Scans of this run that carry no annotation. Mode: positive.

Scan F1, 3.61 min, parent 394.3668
394.3653[80]|377.3358[100]|377.2903[6]|377.2576[14]|359.2950[3]|335.2952[3]|334.0237[6]|331.3387[3]|311.0066[5]|293.0015[15]|271.9717[9]|250.9989[4]|232.9826[11]|229.9302[4]|195.1213[33]|177.1155[5]|150.0316[3]|149.0227[7]|148.8890[3]|133.0859[5]|95.0856[5]|67.0565[3]

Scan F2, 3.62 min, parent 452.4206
435.3891[4]|435.3659[42]|435.3447[4]|434.3703[4]|417.3339[23]|417.2903[4]|399.3265[6]|392.2944[30]|391.9842[8]|391.9479[11]|289.9398[16]|239.1497[100]|213.1709[3]|195.1158[13]|177.1086[20]|149.1314[3]|149.0186[13]|143.1146[5]|133.0835[20]|100.1247[3]|89.0630[14]|59.0624[30]

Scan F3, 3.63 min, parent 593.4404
593.4376[100]|584.9597[1]|584.9246[30]|576.3794[1]|540.8953[1]|458.7807[1]|399.3065[4]|399.2532[2]|397.2402[1]|390.9636[1]|385.3670[2]|341.3315[1]|309.1919[2]|295.6924[1]|265.1594[2]|253.0884[3]|221.1323[3]|195.0349[14]|177.1104[5]|133.0878[7]|89.0616[3]|71.0892[1]

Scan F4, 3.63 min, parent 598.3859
598.3835[100]|581.3811[9]|525.3006[14]|520.0055[8]|431.2575[48]|375.2071[8]|375.1922[25]|328.0548[6]|325.2561[5]|325.2132[96]|319.1377[10]|281.1626[1]|281.1478[3]|269.1512[75]|225.0843[3]|213.0967[5]|175.1136[22]|128.9546[6]

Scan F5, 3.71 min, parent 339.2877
339.2832[85]|322.3133[9]|322.2386[5]|279.2307[91]|279.0612[7]|279.0248[7]|274.9746[9]|256.9609[29]|251.2360[100]|237.0290[13]|219.0539[21]|219.0173[51]|196.9204[8]|195.0329[7]|192.9494[5]|177.0057[34]|174.9363[6]|172.9491[6]|159.0302[10]|158.9958[91]|114.9620[8]|98.9768[51]

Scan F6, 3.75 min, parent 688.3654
688.3666[100]|671.3336[86]|567.8874[13]|551.3101[10]|551.2851[47]|549.2676[41]|511.2450[15]|431.2209[47]|431.0948[14]|411.1973[17]|405.1624[5]|403.2231[3]|395.2091[3]|303.1797[6]|285.1718[8]|271.1341[10]|253.1207[2]|247.0889[11]|233.1001[2]|119.0497[3]|105.0726[17]|83.0534[1]

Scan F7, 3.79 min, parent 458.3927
458.3919[60]|441.3272[36]|441.3026[36]|398.0001[16]|397.9846[5]|396.9815[5]|324.2311[44]|315.1834[10]|311.9358[5]|59.0626[100]

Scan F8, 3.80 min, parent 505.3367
505.3437[35]|496.8824[100]|496.8582[20]|488.3568[24]|432.3499[24]|385.0085[23]|356.9950[22]|356.9550[11]|338.9236[49]|315.0005[10]|314.9592[5]|276.8327[15]|221.1447[22]|195.0363[33]|133.0906[33]|133.0826[6]|116.9785[29]|89.0613[11]|59.0626[8]

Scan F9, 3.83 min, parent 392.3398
392.3397[100]|375.3477[20]|375.2416[1]|374.2296[1]|355.7950[2]|289.9462[1]|280.1597[2]|271.9414[4]|168.0377[1]|167.0355[3]|151.0962[4]|150.0268[10]|149.0231[20]|133.0876[1]|123.1172[12]|98.9769[1]|89.0609[2]|84.0831[1]|81.0715[3]|71.0876[2]|59.0633[2]|57.0724[2]

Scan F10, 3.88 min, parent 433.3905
373.0353[32]|373.0108[64]|356.2887[17]|319.2838[10]|314.9908[64]|263.0549[45]|239.0048[99]|238.0788[34]|217.0208[41]|195.0376[100]|159.0717[7]|133.0823[13]|59.0588[55]

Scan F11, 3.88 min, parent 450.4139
450.4200[21]|433.3722[5]|433.2958[15]|415.1136[10]|390.2492[50]|347.3202[100]|341.0573[35]|341.0438[5]|329.2957[18]|151.0961[9]|111.1181[8]|89.0652[5]|71.0840[2]|59.0646[20]

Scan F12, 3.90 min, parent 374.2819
374.2803[100]|357.3012[10]|357.2171[7]|357.1185[15]|211.9291[11]

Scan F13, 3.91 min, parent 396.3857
396.3888[67]|379.3285[4]|379.2969[10]|379.2110[49]|361.3092[4]|361.2053[4]|358.3109[4]|336.3402[5]|336.3201[9]|319.2981[32]|301.2873[5]|291.2655[5]|261.1494[14]|249.0775[11]|149.0238[96]|113.1338[7]|101.0621[18]|71.0877[8]|69.0690[3]|60.0646[21]|59.0626[100]|57.0727[7]

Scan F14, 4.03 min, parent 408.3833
408.3813[95]|391.3851[11]|391.3553[65]|391.3255[17]|391.2828[34]|355.3320[3]|279.1596[14]|261.1539[4]|195.1171[5]|177.1094[5]|167.0329[16]|149.0234[100]|135.1147[10]|123.1192[3]|121.0997[3]|113.1334[3]|109.1078[4]|97.1039[5]|81.0733[4]|71.0868[8]|59.0616[3]|57.0703[4]

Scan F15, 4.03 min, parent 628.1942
628.1940[40]|611.1751[14]|593.1710[7]|593.1440[10]|503.8685[3]|445.1184[34]|429.1149[6]|429.0819[17]|389.1195[10]|371.0992[100]|359.0382[7]|355.0709[97]|341.0206[17]|299.0645[4]|297.0802[7]|285.0092[10]|281.0501[24]|268.9758[5]|266.9971[19]|223.0649[30]|207.0294[9]|149.0431[5]

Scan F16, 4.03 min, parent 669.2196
669.2282[100]|311.2960[13]|59.0619[57]

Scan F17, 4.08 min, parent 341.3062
341.3018[17]|324.3254[100]|323.0783[3]|307.3006[15]|299.2559[4]|289.3000[7]|281.2456[15]|265.0652[5]|259.0641[6]|253.2535[16]|247.0486[5]|229.0383[4]|228.0797[5]|220.0208[2]|184.1710[2]|182.0731[2]|165.0720[8]|163.1539[5]|158.9987[4]|152.0620[6]|107.0836[2]|69.0727[4]

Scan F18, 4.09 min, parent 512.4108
512.4086[100]|477.4243[5]|383.2608[51]|327.2063[70]|327.1812[9]|283.1778[28]|271.1288[8]|219.1745[51]|163.1082[6]|133.0879[25]

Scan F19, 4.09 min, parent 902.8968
902.8950[3]|886.3653[47]|885.3614[100]|882.5132[2]|808.3200[2]|807.3173[12]|768.2906[3]|767.2864[15]|729.2712[2]|689.2408[6]|649.2087[5]|571.1628[2]

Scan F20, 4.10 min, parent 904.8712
904.8709[4]|889.3743[2]|888.3720[6]|887.3710[100]|886.3686[6]|885.3644[18]|809.3253[6]|808.3215[2]|807.3170[1]|769.2941[7]|768.2911[3]|767.2868[2]|691.2443[2]|690.2447[2]|651.2157[1]|650.2123[1]

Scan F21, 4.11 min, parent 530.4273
530.4315[100]|512.4393[4]|512.4212[4]|456.3622[1]|293.1892[1]|292.1993[12]|218.1468[2]|195.0369[16]

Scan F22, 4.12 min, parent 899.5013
892.3705[8]|891.3709[100]|890.3544[6]

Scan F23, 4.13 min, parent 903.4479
888.3165[2]|887.3687[13]|886.3651[100]|885.3642[30]|883.5164[2]|808.3221[10]|807.3188[3]|768.2909[12]|767.2890[6]|730.2750[1]|690.2454[4]|689.2415[3]|650.2143[3]|649.2112[2]

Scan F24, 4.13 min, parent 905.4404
888.3731[100]|887.3698[7]|886.3666[16]|885.3637[17]|810.3251[4]|809.3229[1]|808.3201[2]|807.3188[1]|770.2961[5]|769.2896[3]|768.2892[2]|767.2853[2]|691.2448[1]|690.2457[1]|650.2124[1]

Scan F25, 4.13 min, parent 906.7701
889.3757[100]|888.3696[9]|887.3707[15]|886.3616[14]|885.3581[5]|811.3322[4]|810.3291[3]|809.3223[2]|808.3198[1]|807.3102[2]|771.2978[4]|770.2932[4]|769.2875[2]|767.2808[1]|693.2598[1]|692.2454[1]|691.2468[1]|652.2291[2]

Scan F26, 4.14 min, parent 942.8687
942.8652[42]|934.3643[6]|908.3652[4]|908.3354[1]|907.3596[3]|904.3400[100]|885.4424[5]|885.3611[55]|807.3302[4]|767.3085[5]|767.2683[2]|649.1837[3]|552.4502[3]|552.4271[20]|552.4050[21]|552.3795[8]|59.0647[3]

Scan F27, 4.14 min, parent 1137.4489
1137.4412[29]|1079.4089[6]|943.4163[100]|908.3483[3]|253.0888[30]|195.0353[11]|59.0620[3]

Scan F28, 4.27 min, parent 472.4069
472.4116[100]|455.3155[3]|413.2634[4]|412.2809[4]|411.9642[5]|370.2639[7]|369.2676[3]|353.2486[2]|352.2618[22]|351.2578[4]|329.9641[1]|195.0402[1]|149.0281[1]|59.0632[52]

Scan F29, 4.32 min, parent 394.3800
394.3824[52]|377.3299[18]|377.3143[7]|377.2683[4]|377.2395[3]|293.0060[16]|271.9748[3]|251.0056[2]|250.9938[8]|232.9864[18]|229.9279[5]|227.2066[4]|195.1242[41]|187.9179[4]|149.0262[6]|148.8874[7]|146.8723[5]|133.0857[6]|123.1136[2]|89.0595[4]|59.0629[100]|57.0682[5]

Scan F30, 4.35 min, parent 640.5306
640.5305[100]|623.5023[23]|580.2726[5]|535.4622[1]|490.4327[1]|177.1117[2]|141.0890[1]|133.1017[1]|133.0828[5]|97.1009[2]|89.0611[4]

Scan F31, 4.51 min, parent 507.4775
507.4780[100]|503.4442[2]|434.3885[3]|434.3792[5]|433.3806[5]|430.3653[15]|402.3695[1]|368.3427[2]|367.3384[2]|366.3409[1]|364.3137[2]|195.0348[9]|124.1200[2]|123.1183[2]|81.0701[1]

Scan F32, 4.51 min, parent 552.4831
552.4871[100]|535.4525[53]|492.2043[7]|360.3123[3]|215.1273[9]|133.0852[8]|89.0596[15]|59.0634[3]

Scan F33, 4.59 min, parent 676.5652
339.3452[81]|338.3417[100]|337.2666[1]|322.3179[9]|321.3143[13]|304.3079[5]|303.3046[7]|268.2605[1]|212.2013[1]|149.1328[1]|135.1169[1]|97.1031[1]

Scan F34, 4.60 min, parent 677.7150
340.3480[51]|339.3442[100]|338.3408[53]|323.3202[6]|322.3171[12]|321.3145[6]|305.3101[2]|304.3066[6]|303.3036[3]|135.1174[1]

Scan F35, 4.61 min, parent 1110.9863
1110.9697[45]|773.6361[100]|504.4608[1]|454.3179[3]|436.3568[1]|436.3070[59]|434.9030[1]|376.2910[4]|360.3268[6]

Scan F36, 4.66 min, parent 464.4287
464.4305[31]|447.4036[100]|447.1282[2]|447.0910[1]|446.3792[3]|435.3474[4]|429.2516[38]|429.0832[3]|427.2548[2]|343.0125[1]|342.0213[2]|341.3432[2]|341.0237[2]|198.9713[1]|196.9912[3]|195.1216[9]|181.0014[3]|177.1115[3]|133.0848[6]|113.1299[1]|89.0618[7]|71.0901[1]

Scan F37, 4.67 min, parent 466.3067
449.3299[5]|431.2611[18]|431.1045[11]|427.0328[4]|371.6609[4]|371.2338[100]|361.9453[16]|304.1249[15]|293.1902[78]|274.9375[14]|257.9169[21]|250.0624[14]|119.0869[50]|91.0550[3]

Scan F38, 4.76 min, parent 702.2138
702.2155[100]|685.1937[5]|667.1603[5]|519.1273[5]|445.1180[46]|429.0911[18]|429.0803[31]|415.0419[5]|371.1007[64]|364.3457[10]|359.0290[6]|355.0662[85]|341.0196[42]|338.3388[5]|315.0931[7]|297.0818[12]|285.0227[7]|281.0509[28]|266.9986[17]|225.0423[4]|223.0615[24]|207.0300[6]

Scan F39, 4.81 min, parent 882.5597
697.5067[100]|696.5035[19]|695.4971[11]|386.2771[1]

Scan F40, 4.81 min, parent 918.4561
918.4560[100]|915.5129[1]|902.4692[1]|901.4593[1]|901.4276[5]|901.3965[1]|831.4225[27]|733.4803[1]|717.5065[1]|717.4728[3]|695.5214[1]|695.4905[2]|667.3084[1]|521.2119[2]|521.1877[2]|503.1848[50]|367.1962[1]|224.1331[1]|223.9704[1]

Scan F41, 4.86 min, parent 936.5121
936.5095[16]|928.0145[6]|926.4692[5]|925.4600[5]|919.9769[5]|919.4887[52]|876.5188[9]|872.6768[14]|728.6036[10]|710.5759[4]|695.4857[8]|657.2293[49]|548.5517[11]|521.1512[10]|518.4711[36]|518.1614[6]|517.4709[100]|454.1583[4]|366.1469[9]|292.1028[14]|274.0923[21]|264.2701[6]

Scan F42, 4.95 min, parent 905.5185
905.5101[100]|902.5964[1]|888.3686[1]|818.4739[3]|720.4976[11]|719.5047[1]|719.4811[1]|711.5037[9]|698.5187[3]|695.5057[2]|517.4703[20]|389.0622[1]|371.0565[1]|207.9964[4]|195.0369[1]

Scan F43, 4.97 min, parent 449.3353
413.3748[3]|388.9853[2]|373.0549[18]|372.9745[5]|366.9698[10]|254.1073[6]|253.0963[9]|197.0509[4]|197.0390[9]|196.0431[9]|195.0348[29]|134.9795[3]|116.9669[15]|59.0633[100]

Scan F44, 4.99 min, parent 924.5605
924.5516[30]|907.5527[3]|907.5138[12]|905.5103[3]|904.4999[4]|866.5758[4]|837.4443[54]|697.5173[35]|684.4854[1]|647.5036[100]|614.2010[1]|613.1906[2]|612.1874[6]|603.2693[1]|596.2263[3]|509.2082[10]|509.1934[6]|385.2731[2]|361.2704[5]|207.9959[2]|157.1085[1]

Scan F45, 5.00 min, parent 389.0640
389.0663[6]|371.0547[19]|329.0080[1]|195.0356[100]|152.9886[2]|134.9799[4]|116.9686[32]

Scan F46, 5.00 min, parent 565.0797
565.0787[11]|371.0542[100]|353.0380[5]|329.0076[18]|311.0015[5]|295.0042[2]|268.9505[2]|237.0899[1]|195.0348[25]|161.0296[1]|116.9686[3]

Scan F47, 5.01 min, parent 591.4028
591.3986[48]|533.4218[2]|533.3483[100]|531.0011[2]|448.9940[4]|445.0201[2]|427.0531[3]|427.0140[10]|237.0811[3]|195.0399[3]|59.0626[15]

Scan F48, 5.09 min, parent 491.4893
491.4937[100]|489.8037[1]|474.4549[3]|431.2293[2]|423.1668[1]|418.4018[18]|352.3727[1]|317.3241[2]|227.1701[2]|222.8922[1]|222.7847[1]|195.0363[1]|134.9745[1]|123.1163[4]|59.0626[30]|58.0688[1]

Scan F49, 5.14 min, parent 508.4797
508.4845[64]|491.2859[100]|473.2944[11]|447.2979[5]|435.2202[17]|196.0382[29]|195.0333[51]|116.9719[3]|59.0813[8]|59.0618[28]

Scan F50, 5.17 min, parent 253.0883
253.0873[11]|195.0353[100]|152.9896[2]|134.9780[7]|116.9681[67]|114.9522[2]|88.9387[2]|59.0630[35]

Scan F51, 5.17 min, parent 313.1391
205.0822[41]|149.0228[97]|121.0329[3]|119.0853[11]|91.0558[100]

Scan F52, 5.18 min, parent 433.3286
433.3274[100]|307.1973[6]|289.1896[4]|289.1792[2]|275.1637[9]|239.1778[2]|238.9970[7]|214.9562[1]|207.1886[5]|197.0340[1]|195.0480[3]|195.0355[6]|149.0253[42]|141.1615[9]|127.1534[4]|85.1033[26]|71.0870[14]|57.0833[2]|57.0723[5]

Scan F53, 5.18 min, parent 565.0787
565.0737[9]|460.9162[1]|371.0529[100]|353.0382[2]|329.0070[15]|310.9955[7]|295.0007[1]|268.9500[3]|234.9557[1]|210.9050[1]|195.0356[22]|161.0321[2]|116.9686[3]

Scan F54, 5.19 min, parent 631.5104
614.4897[29]|614.4658[6]|530.4247[13]|512.4154[16]|376.2587[100]|358.2450[26]|302.1836[9]|253.0912[11]|195.0317[3]|59.0623[3]

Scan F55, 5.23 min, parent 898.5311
898.5332[100]|839.4713[14]|839.4355[5]|715.4881[2]|715.4622[13]|713.5251[2]|704.5566[3]|704.5286[2]

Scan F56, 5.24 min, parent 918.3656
918.3593[16]|910.5530[22]|910.5176[5]|909.5374[37]|908.5353[19]|902.0889[2]|901.3408[100]|898.4261[2]|725.5637[4]|725.5314[11]|724.5356[24]|723.5327[55]|665.1671[1]|571.2031[2]|519.4774[2]|503.1787[3]|386.2942[1]|385.2740[4]

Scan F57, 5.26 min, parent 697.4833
577.5140[3]|503.4533[100]|430.3709[9]

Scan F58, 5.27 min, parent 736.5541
736.5510[20]|718.5278[2]|678.5060[100]|595.4698[5]|551.4901[6]|550.4879[1]|549.4834[2]|543.4788[2]|542.4669[4]|184.0740[23]

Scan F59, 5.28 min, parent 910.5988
852.5507[72]|725.5389[100]|724.5359[18]|723.5300[9]|387.2842[1]|386.2773[2]|385.2736[1]|184.0732[5]

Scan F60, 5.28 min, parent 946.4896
946.4868[100]|929.5352[3]|859.5153[1]|859.4647[26]|859.4220[3]|843.5096[3]|745.5078[8]|531.2195[69]|503.1839[1]|503.1681[1]

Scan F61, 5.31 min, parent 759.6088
759.6074[15]|701.5551[100]|700.4313[4]|540.4703[1]|532.5029[1]|519.4841[11]|184.0735[27]

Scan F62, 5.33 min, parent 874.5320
874.5267[100]|828.5475[1]|815.5081[3]|815.4574[17]|691.4910[4]|691.4597[11]|689.5626[1]|674.5317[2]|597.4742[1]|534.5061[2]|519.4913[1]|504.1801[1]|184.0774[1]

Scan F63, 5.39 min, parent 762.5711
762.5687[20]|704.5181[100]|621.5459[1]|577.5085[7]|576.5048[1]|531.4794[1]|184.0733[17]

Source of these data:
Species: Mus musculus
Material: Retina
Health: diabetic
Genotype: db/db diabetic
Method: positive ion mode
Study: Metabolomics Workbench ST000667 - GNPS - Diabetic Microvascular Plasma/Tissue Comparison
